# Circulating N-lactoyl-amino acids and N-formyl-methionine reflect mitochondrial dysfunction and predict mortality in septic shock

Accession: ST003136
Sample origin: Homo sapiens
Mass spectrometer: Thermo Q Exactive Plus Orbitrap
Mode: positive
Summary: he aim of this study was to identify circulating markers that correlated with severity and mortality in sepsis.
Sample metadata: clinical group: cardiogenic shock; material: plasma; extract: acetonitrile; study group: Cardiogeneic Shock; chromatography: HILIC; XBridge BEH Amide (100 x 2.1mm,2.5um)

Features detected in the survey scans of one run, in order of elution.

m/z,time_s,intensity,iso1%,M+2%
735.716,329,3.2e5,-,-
138.933,329,3.2e5,-,-
866.708,329,3.1e5,-,-
785.703,329,2.8e5,-,-
236.903,329,2.6e5,-,-
526.772,329,2.5e5,-,-
708.827,329,2.5e5,-,-
610.716,329,2.5e5,-,-
140.942,329,2.4e5,-,-
813.725,329,2.4e5,-,-
612.809,329,2.2e5,-,-
390.858,329,2.2e5,-,-
624.749,329,2.0e5,-,-
718.740,329,2.0e5,-,-
83.222,329,1.9e5,-,-
308.850,329,1.9e5,-,-
516.831,329,1.7e5,-,-
534.824,329,1.6e5,-,-
717.249,329,1.6e5,-,-
668.260,329,1.4e5,-,-
588.810,329,1.4e5,-,-
276.868,329,1.2e5,-,-
836.687,329,1.2e5,-,-
123.920,329,1.2e5,-,-
121.923,330,4.6e5,-,-
695.783,330,3.8e5,63,55
670.759,330,3.3e5,-,-
964.675,330,2.4e5,-,-
514.833,330,2.0e5,-,-
434.849,330,2.0e5,-,-
121.916,330,1.5e5,-,-
222.900,330,1.5e5,-,-
79.925,330,1.4e5,-,-
931.670,330,9.7e4,-,-
756.839,331,7.3e5,-,-
758.837,331,3.5e5,-,-
136.923,331,3.4e5,-,-
854.814,331,3.0e5,-,-
94.933,331,2.6e5,-,-
793.764,331,2.4e5,-,-
265.035,331,2.4e5,-,-
305.955,331,2.2e5,-,-
662.858,331,2.1e5,-,-
403.931,331,1.8e5,-,-
136.071,331,1.0e5,-,-
319.910,332,1.2e6,-,-
404.866,332,1.1e6,-,-
690.898,332,1.1e6,-,-
224.943,332,1.1e6,-,-
491.934,332,1.0e6,-,-
589.911,332,8.8e5,-,-
136.933,332,8.6e5,-,-
221.933,332,8.2e5,-,-
401.856,332,7.4e5,-,-
592.921,332,7.3e5,-,-
390.947,332,6.7e5,-,-
689.888,332,6.3e5,-,-
494.944,332,5.2e5,-,-
306.889,332,5.2e5,-,-
366.911,332,5.0e5,-,-
502.843,332,4.7e5,-,-
406.864,332,4.6e5,-,-
796.775,332,4.5e5,-,-
395.955,332,4.4e5,-,-
324.918,332,4.3e5,-,-
698.797,332,4.3e5,-,-
84.911,332,3.7e5,-,-
518.874,332,3.5e5,-,-
368.927,332,3.5e5,-,-
600.819,332,3.5e5,-,-
562.863,332,3.2e5,-,-
753.828,332,3.2e5,-,-
499.833,332,3.2e5,-,-
303.879,332,3.0e5,-,-
420.897,332,2.7e5,-,-
894.751,332,2.7e5,-,-
98.926,332,2.6e5,-,-
79.990,332,2.5e5,-,-
176.865,332,2.5e5,-,-
348.957,332,2.4e5,-,-
363.901,332,2.4e5,-,-
351.947,332,2.3e5,-,-
464.887,332,2.3e5,-,-
365.916,332,2.3e5,-,-
564.881,332,2.3e5,-,-
755.829,332,2.2e5,-,-
226.941,332,2.2e5,-,-
403.854,332,2.2e5,-,-
629.805,332,2.2e5,-,-
559.853,332,2.0e5,-,-
406.845,332,1.7e5,-,-
515.864,332,1.5e5,-,-
896.746,332,1.5e5,-,-
362.855,332,1.5e5,-,-
351.099,332,1.2e5,-,-
137.818,332,1.1e5,-,-
216.063,332,1.0e5,-,-
376.018,333,6.0e5,-,-
332.911,333,4.2e5,-,-
373.008,333,4.2e5,-,-
136.888,333,4.1e5,-,-
109.917,333,3.1e5,-,-
473.995,333,2.9e5,-,-
441.958,334,1.1e6,-,-
307.964,334,8.7e5,-,-
308.984,334,8.5e5,-,-
539.935,334,7.0e5,-,-
501.920,334,6.6e5,-,-
599.897,334,5.5e5,-,-
637.912,334,4.9e5,-,-
178.880,334,4.6e5,-,-
213.006,334,4.4e5,-,-
405.941,334,3.8e5,-,-
735.889,334,3.4e5,-,-
133.074,334,2.9e5,-,-
171.030,334,2.2e5,-,-
541.933,334,1.8e5,-,-
286.957,334,1.5e5,-,-
247.943,334,1.3e5,-,-
301.970,334,1.2e5,-,-
276.850,336,6.6e5,-,-
234.930,336,5.0e5,-,-
124.087,336,3.4e5,-,-
136.959,336,3.1e5,-,-
227.949,336,2.2e5,-,-
203.139,336,2.0e5,-,-
138.919,337,9.9e5,-,-
503.056,337,6.7e5,-,-
493.999,337,5.9e5,-,-
176.884,337,5.6e5,-,-
309.100,337,5.4e5,-,-
94.933,337,3.0e5,-,-
474.765,337,2.7e5,-,-
510.741,337,1.7e5,-,-
534.785,337,1.2e5,-,-
634.740,337,1.0e5,-,-
634.761,337,1.0e5,-,-
396.022,338,9.1e5,-,-
118.061,338,5.9e5,-,-
210.122,338,3.4e5,-,-
412.764,338,3.3e5,-,-
300.043,338,3.2e5,-,-
276.928,338,2.3e5,-,-
414.762,338,1.9e5,-,-
251.019,338,1.5e5,-,-
572.741,338,1.5e5,-,-
338.832,338,1.2e5,-,-
208.119,339,1.1e6,-,-
151.144,339,9.8e5,-,-
232.842,339,8.8e5,-,-
314.787,339,8.7e5,-,-
276.832,339,7.6e5,-,-
178.951,339,7.1e5,-,-
293.954,339,5.6e5,-,-
175.108,339,4.7e5,-,-
201.066,339,4.6e5,-,-
234.840,339,2.7e5,-,-
476.744,339,2.5e5,-,-
213.063,339,2.4e5,-,-
278.830,339,2.3e5,-,-
370.754,339,1.7e5,-,-
378.785,339,1.7e5,-,-
152.038,339,1.5e5,-,-
478.742,339,1.0e5,-,-
163.110,340,9.2e5,-,-
233.933,340,9.0e5,-,-
172.166,340,8.0e5,-,-
376.788,340,6.5e5,-,-
237.181,340,3.8e5,-,-
246.237,340,3.6e5,-,-
316.785,340,3.2e5,-,-
103.039,340,3.2e5,-,-
111.148,340,3.0e5,-,-
414.743,340,2.4e5,-,-
638.700,340,1.3e5,-,-
576.700,340,1.3e5,-,-
102.091,341,5.9e5,-,-
355.012,341,5.3e5,-,-
274.910,343,7.0e5,-,-
83.060,343,4.8e5,-,-
144.102,343,4.7e5,-,-
291.128,344,1.1e6,-,-
135.977,344,1.0e6,-,-
203.973,344,9.1e5,-,-
628.958,344,7.4e5,-,-
348.100,344,7.3e5,-,-
246.033,344,6.6e5,-,-
137.984,344,5.3e5,-,-
357.157,344,5.3e5,-,-
176.041,344,5.2e5,-,-
147.003,344,3.2e5,-,-
299.983,345,1.1e6,-,-
328.035,345,1.1e6,-,-
104.987,345,1.1e6,-,-
244.006,345,1.0e6,-,-
257.143,345,7.8e5,-,-
78.046,345,7.7e5,-,-
301.990,345,7.7e5,-,-
473.983,345,7.7e5,-,-
301.035,345,6.7e5,-,-
